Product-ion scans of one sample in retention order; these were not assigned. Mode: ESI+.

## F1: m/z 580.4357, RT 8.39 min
121.0650 19
149.0941 20
184.0786 7
191.1426 16
208.1735 8
276.1921 100
277.1693 7
277.1990 20
294.2003 19
295.2077 10

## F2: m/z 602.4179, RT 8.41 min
135.0013 6
184.0677 4
200.9530 9
270.9897 4
276.1920 31
298.1089 5
298.1735 63
299.1775 16
307.1340 4
602.4172 100

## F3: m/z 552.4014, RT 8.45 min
121.0651 24
135.0824 13
149.0978 12
191.1436 12
208.1689 13
276.1941 100
277.1982 2
294.2003 23
298.1738 1
550.6288 11

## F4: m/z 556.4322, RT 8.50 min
121.0633 33
122.0626 7
135.0829 7
149.0964 20
158.9670 7
191.1445 12
208.1682 14
276.1934 100
277.2079 15
294.2055 36

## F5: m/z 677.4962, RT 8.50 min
141.0521 2
155.0663 3
171.0074 2
184.0675 4
200.9530 13
216.9163 2
270.9765 2
505.3810 2
675.3340 2
677.4905 100

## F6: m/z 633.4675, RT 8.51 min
135.0023 4
155.0312 2
155.0633 3
158.9599 5
200.9597 2
226.9520 6
250.2495 4
264.2680 5
507.3022 3
633.4722 100

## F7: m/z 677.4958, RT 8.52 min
184.0711 3
200.9013 2
200.9513 8
201.9597 2
216.9236 3
226.9492 2
287.1401 2
336.9203 2
357.1943 2
677.4974 100

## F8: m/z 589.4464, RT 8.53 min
112.0457 3
158.9629 3
171.0614 3
195.0973 4
201.0776 4
248.8769 3
335.2188 6
412.2774 3
463.2955 6
589.4456 100

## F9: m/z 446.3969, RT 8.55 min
121.0661 100
122.0700 11
135.0797 27
149.0974 24
191.1433 42
192.1427 8
208.1698 20
256.2640 35
257.2667 7
446.3991 7

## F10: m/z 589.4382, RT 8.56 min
134.9684 2
158.9652 3
184.0758 3
199.0890 3
200.9551 5
226.9494 3
243.1088 2
335.2245 2
463.2857 2
589.4468 100

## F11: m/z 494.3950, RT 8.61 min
128.9522 5
184.0719 11
184.8614 5
184.8891 13
242.8397 4
252.8810 6
319.1017 4
319.7948 6
376.7104 4
494.3938 100

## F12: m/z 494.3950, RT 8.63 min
184.0594 15
184.0788 17
184.8889 18
186.1158 6
242.8281 6
244.8400 7
336.7873 5
494.3900 100

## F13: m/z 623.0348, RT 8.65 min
331.9512 31
393.9792 28
415.9725 17
455.9836 37
475.9972 36
477.9879 37
539.9344 19
540.0023 100
558.0194 45
623.0305 97

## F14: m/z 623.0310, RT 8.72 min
331.9541 14
393.9666 28
413.9768 25
415.9766 19
455.9815 26
475.9925 34
477.9864 39
540.0103 100
558.0195 34
623.0293 95

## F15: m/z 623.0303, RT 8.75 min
198.1450 13
226.9488 14
393.9717 25
415.9751 19
455.9878 19
475.9899 25
477.9870 32
540.0061 94
558.0103 36
623.0330 100

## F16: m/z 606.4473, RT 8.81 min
200.9510 34
206.8812 6
216.9239 5
226.9547 8
276.1935 11
283.2568 6
298.1736 35
603.4721 6
604.4648 7
606.4511 100

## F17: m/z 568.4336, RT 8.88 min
121.0620 8
158.9619 19
184.0756 4
226.9526 34
276.1891 19
277.1933 5
284.1673 4
298.1790 36
299.1651 9
568.4304 100

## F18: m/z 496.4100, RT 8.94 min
158.9621 15
184.0746 3
184.8790 6
185.8911 4
226.9505 14
262.8632 3
300.1864 3
301.8028 3
437.1784 3
496.4108 100

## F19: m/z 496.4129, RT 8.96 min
158.9664 27
175.0245 5
184.8942 5
226.9241 5
226.9534 21
318.7633 5
336.8077 5
363.7358 6
381.7931 6
496.4117 100

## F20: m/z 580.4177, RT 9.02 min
152.1469 4
226.9461 7
276.1891 7
298.1348 5
298.1821 13
299.1736 5
412.1977 9
468.2816 5
578.4239 4
580.4188 100

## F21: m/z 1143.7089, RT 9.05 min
216.9273 3
226.9499 6
270.9738 4
582.4473 100
583.3808 6
583.4494 38
584.4606 13
810.6107 3
811.6165 3
1143.7034 3

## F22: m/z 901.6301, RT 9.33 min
146.9827 12
158.9648 13
200.9468 20
216.9168 45
218.9097 13
226.9507 100
270.9775 17
297.2589 12
354.8847 14
422.8744 12

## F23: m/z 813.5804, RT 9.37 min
146.9822 24
184.0734 64
200.9502 20
216.9195 22
226.9527 15
270.9825 13
336.9266 10
627.5239 10
628.5410 9
813.5903 100

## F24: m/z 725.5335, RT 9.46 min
134.9979 6
200.9548 4
216.9209 24
218.9132 4
226.9508 19
260.9552 7
270.9817 7
294.9334 10
685.4105 9
725.5338 100

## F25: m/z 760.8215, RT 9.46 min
158.9622 7
184.0719 100
185.0768 7
200.9598 10
216.9219 54
218.9254 19
226.9170 9
226.9490 73
294.9415 7
352.9002 10

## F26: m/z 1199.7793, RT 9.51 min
226.9439 3
270.9744 2
410.8581 1
731.3065 1
810.5773 2
1197.5193 2
1197.7717 18
1199.7793 100

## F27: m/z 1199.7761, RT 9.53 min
789.4965 1
841.3828 1
921.5246 1
1196.8439 1
1197.5792 1
1197.7609 5
1199.7739 100

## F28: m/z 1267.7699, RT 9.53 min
1199.5574 9
1199.7844 100
1200.4136 5
1200.6484 22
1200.7712 81
1201.6344 4
1201.7808 41
1202.6721 4
1202.7905 14
1203.7944 6

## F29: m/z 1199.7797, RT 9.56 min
226.9462 2
352.8806 2
420.8686 2
563.2290 2
722.8127 2
1197.7583 3
1199.7827 100

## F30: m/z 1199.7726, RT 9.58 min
158.9624 5
226.9469 13
270.9716 5
362.9236 4
410.8645 4
422.8733 4
588.8357 4
1197.5494 5
1197.7622 49
1199.7678 100

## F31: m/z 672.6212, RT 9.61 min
158.9636 5
200.9356 6
206.8891 11
208.8893 7
216.9168 27
218.9190 7
226.9519 17
266.8468 7
270.9713 6
672.6173 100

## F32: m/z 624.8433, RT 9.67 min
158.9613 18
216.9237 38
218.9159 7
226.9480 50
294.9397 7
477.9931 19
540.0088 16
558.0159 10
622.0278 100
623.0314 19

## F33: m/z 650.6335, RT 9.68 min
121.0978 4
135.0013 8
200.9510 4
226.9491 9
252.2641 18
264.2657 100
265.2690 26
266.2795 9
270.9667 6
282.2754 23

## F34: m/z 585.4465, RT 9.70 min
135.0025 7
158.9628 16
176.0645 7
190.9176 7
200.9537 12
216.9258 7
226.9459 13
283.2655 6
529.3809 19
585.4467 100

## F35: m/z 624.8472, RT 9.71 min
158.9636 19
216.9170 24
218.9119 12
226.9501 27
477.9875 7
540.0042 11
558.0204 7
621.9197 6
622.0287 100
623.0344 21

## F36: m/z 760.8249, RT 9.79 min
158.9611 22
184.0718 60
216.8865 10
216.9216 49
218.9146 12
226.9500 100
270.9838 8
336.9249 8
352.8992 19
420.8864 9

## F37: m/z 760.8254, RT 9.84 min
101.0715 7
158.9651 22
159.9706 7
184.0709 40
216.9197 29
218.9214 17
226.9531 100
294.9334 9
352.8958 14
420.8740 11

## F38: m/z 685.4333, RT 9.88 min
685.4333 100

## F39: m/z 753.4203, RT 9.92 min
158.9604 8
216.9230 24
218.9183 13
226.9513 22
685.2798 6
685.4371 100
686.3046 5
686.4361 48
687.4374 10
703.4644 4

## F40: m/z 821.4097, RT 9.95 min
158.9619 15
200.9490 11
216.9227 39
218.9132 25
226.9520 55
352.8978 15
685.3240 9
685.4370 100
686.4387 51
687.4249 17

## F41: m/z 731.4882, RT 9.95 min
200.9523 14
216.9236 14
226.9547 24
685.4263 9
686.3644 16
686.4308 73
687.4388 100
688.3534 8
688.4433 30
729.2559 7

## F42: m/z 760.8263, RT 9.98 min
101.0716 6
158.9628 18
184.0739 22
200.9586 6
216.9222 40
218.9186 18
226.8969 7
226.9497 100
352.9002 14
420.8786 10

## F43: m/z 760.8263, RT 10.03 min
158.9644 23
184.0722 20
216.9204 53
218.9186 18
226.9525 100
227.9556 8
352.8991 14
362.9177 7
420.8779 11
422.8620 6

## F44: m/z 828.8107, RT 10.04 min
158.9646 15
200.9544 10
216.9230 50
218.9171 14
226.9502 100
294.9484 8
352.8959 24
362.9226 10
420.8818 17
556.8637 6

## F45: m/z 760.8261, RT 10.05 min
158.9623 19
184.0731 27
200.9550 6
216.8832 5
216.9218 50
218.9164 12
226.9522 100
227.9531 7
352.8867 6
362.9315 6

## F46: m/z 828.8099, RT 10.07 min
158.9631 17
216.9215 62
218.9198 16
226.9506 100
270.9763 11
294.9406 13
352.9014 18
362.9272 9
420.8969 14
488.8622 8

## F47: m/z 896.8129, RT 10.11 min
216.9227 29
218.9167 11
226.9526 100
294.9428 11
352.8982 21
354.8975 11
362.9336 12
422.8841 14
430.9074 11
488.8752 12

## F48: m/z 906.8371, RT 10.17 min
158.9650 11
200.9525 6
216.9204 9
226.8867 6
226.9516 100
227.9584 4
294.9387 10
362.9222 28
430.9139 31
518.8368 5

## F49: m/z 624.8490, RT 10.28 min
134.9978 8
158.9645 26
200.9551 8
216.9217 45
218.9217 15
226.9493 100
540.0069 14
621.9908 56
622.0306 96
623.0353 16

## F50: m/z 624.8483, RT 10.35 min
135.0070 11
158.9630 50
216.9212 46
218.9204 23
226.9497 73
475.9931 12
477.9990 9
540.0070 8
622.0306 100
623.0307 19

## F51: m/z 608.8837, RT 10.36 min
134.9997 27
200.9529 100
226.9511 26
268.9367 14
270.9733 33
283.2637 46
311.2978 12
336.9211 9
404.9044 12
472.9607 7

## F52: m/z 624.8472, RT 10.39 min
158.9627 36
200.9479 9
216.9243 49
218.9198 10
226.9515 76
477.9867 11
540.0112 14
558.0225 8
622.0376 100
623.0296 18

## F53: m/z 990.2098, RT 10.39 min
135.0099 10
158.9635 9
200.9577 15
216.9328 12
226.9501 100
270.9735 15
314.9975 9
362.9149 9
447.9098 11
854.6627 8

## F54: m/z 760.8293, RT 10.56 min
158.9628 22
184.0707 19
200.9452 9
216.9201 58
218.9191 9
226.9514 100
270.9695 10
294.9382 9
352.8989 20
420.8747 8

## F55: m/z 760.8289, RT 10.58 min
134.9990 9
158.9641 24
184.0733 37
200.9423 12
216.9193 43
218.9188 20
226.9496 100
294.9384 11
352.8905 16
420.8822 12

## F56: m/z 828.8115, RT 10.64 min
135.0030 8
158.9604 15
216.9273 20
218.9203 19
226.9142 10
226.9506 100
270.9814 8
294.9425 8
352.9061 25
420.8850 19

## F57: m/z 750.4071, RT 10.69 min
216.9252 14
226.9492 14
270.9715 17
616.5578 18
709.1930 9
709.2645 19
709.3770 100
710.3777 67
711.3693 60
712.3745 22

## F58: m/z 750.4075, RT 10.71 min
135.0037 15
216.9231 7
226.9455 16
270.9762 12
709.3868 100
710.2971 10
710.3813 43
711.2864 7
711.3715 44
712.3875 14

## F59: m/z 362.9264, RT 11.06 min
98.0968 5
158.9645 100
160.0406 5
225.1273 4
226.9508 15
360.3413 6
361.1409 10
361.2226 6

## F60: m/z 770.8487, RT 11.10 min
158.9621 30
218.8891 2
226.9503 100
227.9229 2
227.9538 4
228.9559 1
294.9385 9
362.9225 14
430.9040 2
498.9071 3

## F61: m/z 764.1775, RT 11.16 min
158.9635 56
216.9239 35
225.0375 20
226.9513 92
239.0965 19
299.0488 17
300.0610 25
301.0567 17
359.0299 24
764.1800 100

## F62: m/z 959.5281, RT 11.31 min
158.9614 38
226.9548 100
270.9734 12
294.9396 26
336.9416 5
348.9906 6
362.9250 5
420.8537 6
498.9104 8
542.9296 6

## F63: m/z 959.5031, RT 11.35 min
146.9739 5
158.9634 43
176.9763 6
226.9494 100
227.9499 8
281.0035 5
294.9341 19
420.8794 8
430.8902 5
430.9187 8

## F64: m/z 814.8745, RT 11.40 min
134.9810 10
135.0009 10
146.9813 12
158.9638 14
200.9506 22
226.9495 65
270.9218 9
270.9745 100
362.8962 10
406.9416 9

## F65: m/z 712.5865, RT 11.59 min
216.9304 9
226.9510 22
270.9762 7
373.2176 7
644.4022 7
644.5238 30
644.6024 100
645.5558 32
645.5939 41
646.6063 10

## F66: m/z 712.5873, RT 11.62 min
134.9951 7
136.0030 6
158.9665 6
226.9140 6
226.9513 20
644.5958 100
645.5599 40
645.6019 45
646.5485 7
646.5973 7

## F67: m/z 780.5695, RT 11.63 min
146.9776 13
158.9638 13
226.9525 51
244.0577 8
362.9284 8
644.4333 7
644.4833 6
644.5934 100
645.5956 36
646.6069 10

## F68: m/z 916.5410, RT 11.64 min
158.9649 37
226.9072 11
226.9492 100
294.9083 8
294.9410 9
362.9305 13
430.9140 9
644.5356 8
644.5999 13
645.5782 8

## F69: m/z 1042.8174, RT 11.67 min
158.9627 10
226.9526 100
294.9398 21
362.8701 9
362.9238 68
430.9078 49
431.9125 9
437.1801 11
498.9002 34
566.8884 14

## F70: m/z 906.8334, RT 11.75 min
158.9635 10
226.8973 3
226.9512 100
294.9029 3
294.9414 23
362.9276 28
430.9130 26
432.9106 3
498.8792 5
566.8830 4

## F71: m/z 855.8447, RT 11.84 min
158.9615 13
176.0657 16
226.9496 100
227.9532 13
242.9155 8
243.9415 11
270.9709 12
294.9283 8
311.9291 11
379.9111 11

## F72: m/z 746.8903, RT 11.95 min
134.9990 35
158.9660 27
200.9496 31
226.9500 50
269.9949 19
270.9142 11
270.9737 100
294.9385 15
336.9270 22
404.9314 10

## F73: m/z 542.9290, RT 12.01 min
132.9863 5
135.0024 100
158.9595 9
176.9744 5
200.9508 17
202.0014 6
204.0604 11
205.0401 6
226.9541 6
270.9757 17

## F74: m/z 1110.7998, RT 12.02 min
158.9593 17
226.9501 100
294.9403 15
362.9314 35
430.9127 77
431.9214 12
498.8898 16
566.8917 20
634.8765 15
702.8585 8

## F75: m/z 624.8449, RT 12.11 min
135.0040 10
158.9618 32
216.9228 29
218.9249 16
226.9514 54
477.9991 10
539.9886 14
622.0296 100
622.9915 12
623.0404 17

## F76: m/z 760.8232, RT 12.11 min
158.9618 36
184.0717 100
200.9487 17
216.9232 72
218.9181 18
226.9487 97
294.9404 12
352.8913 15
354.8950 14
430.9174 10

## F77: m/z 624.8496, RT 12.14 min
135.0023 8
158.9636 25
200.9532 12
216.9219 38
218.9200 14
226.9498 50
539.9958 17
558.0216 7
622.0280 100
623.0276 16

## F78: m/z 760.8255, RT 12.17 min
124.9958 2
158.9621 3
184.0719 100
185.0750 11
200.9508 4
216.9199 9
218.9174 3
226.9498 17
270.9748 2
352.8883 3

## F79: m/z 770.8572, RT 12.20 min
158.9643 15
184.0717 4
195.0019 2
216.9259 3
226.9521 100
227.9584 5
294.9380 8
362.9281 18
430.9169 9
498.9002 2

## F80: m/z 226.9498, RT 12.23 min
144.9821 10
162.9907 100
163.9934 6
164.9902 44
165.9810 6
172.0974 4
172.9821 7
174.9770 3
185.9862 4
186.0092 4

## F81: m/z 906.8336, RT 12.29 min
158.9605 9
226.9507 100
227.9568 4
294.9412 11
362.9260 37
363.9259 4
430.9135 40
498.8907 8
566.8846 6
702.8794 4

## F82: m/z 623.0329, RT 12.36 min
289.9389 14
393.9669 33
415.9726 14
455.9862 19
476.0016 24
477.9930 37
540.0036 78
541.0063 13
558.0167 33
623.0360 100

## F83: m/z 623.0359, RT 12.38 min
351.9509 13
393.9683 30
415.9738 12
455.9818 20
475.9955 26
477.9904 36
540.0059 100
540.9963 13
558.0138 27
623.0328 88

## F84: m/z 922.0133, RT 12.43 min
98.9877 6
176.9941 5
226.9487 6
301.0883 6
301.1409 15
338.2749 7
801.6501 6
922.0170 100

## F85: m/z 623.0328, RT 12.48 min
331.9534 11
393.9676 25
413.9748 16
455.9849 18
475.9950 27
477.9865 40
540.0046 99
541.0069 13
558.0133 34
623.0317 100

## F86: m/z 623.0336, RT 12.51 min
331.9544 14
393.9715 22
413.9758 14
415.9712 23
455.9880 21
475.9915 24
477.9896 44
540.0042 90
558.0127 32
623.0317 100

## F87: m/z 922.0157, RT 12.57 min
184.0679 2
266.9178 3
277.0319 3
301.0859 3
301.1440 11
302.1433 6
677.9818 4
679.7286 3
790.0254 4
922.0189 100

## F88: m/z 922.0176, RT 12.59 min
156.8875 3
286.8734 3
301.1320 15
302.1302 3
485.7881 3
622.0322 5
649.2179 3
677.9846 4
696.2333 3
922.0174 100

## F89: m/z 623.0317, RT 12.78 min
393.9695 29
413.9723 15
415.9721 16
455.9879 22
475.9915 23
477.9901 39
540.0069 100
541.0103 14
558.0165 36
623.0338 90

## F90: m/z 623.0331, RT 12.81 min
331.9542 14
393.9708 24
413.9753 15
455.9851 20
475.9933 25
477.9881 43
540.0046 100
541.0112 14
558.0175 37
623.0297 94

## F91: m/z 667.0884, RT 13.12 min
393.9702 7
415.9456 5
432.9106 6
477.9356 8
539.9354 5
540.0093 17
621.9026 9
622.0200 100
622.9415 5
623.0379 20

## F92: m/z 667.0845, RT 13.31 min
329.1697 5
477.9276 5
539.8828 5
539.9565 5
539.9927 6
558.0255 7
621.9352 15
622.0215 100
623.0325 13
624.0301 7

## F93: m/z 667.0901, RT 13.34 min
327.0783 4
412.2552 4
420.8129 4
477.9743 4
539.9948 11
558.0499 4
621.9235 8
622.0338 100
623.0312 17
624.0410 6

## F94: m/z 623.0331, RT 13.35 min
393.9709 25
413.9735 16
415.9720 15
455.9850 23
475.9928 20
477.9882 38
540.0059 99
541.0125 13
558.0162 35
623.0315 100

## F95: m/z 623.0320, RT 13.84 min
331.9521 12
393.9700 24
413.9757 14
415.9745 13
455.9876 19
475.9937 24
477.9903 37
540.0071 100
558.0164 34
623.0303 92

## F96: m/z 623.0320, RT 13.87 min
331.9543 11
393.9721 22
413.9775 15
415.9719 12
455.9841 21
475.9926 24
477.9902 41
540.0052 100
558.0173 31
623.0309 85

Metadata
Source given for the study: animalia
Instrument: maXis
Preparation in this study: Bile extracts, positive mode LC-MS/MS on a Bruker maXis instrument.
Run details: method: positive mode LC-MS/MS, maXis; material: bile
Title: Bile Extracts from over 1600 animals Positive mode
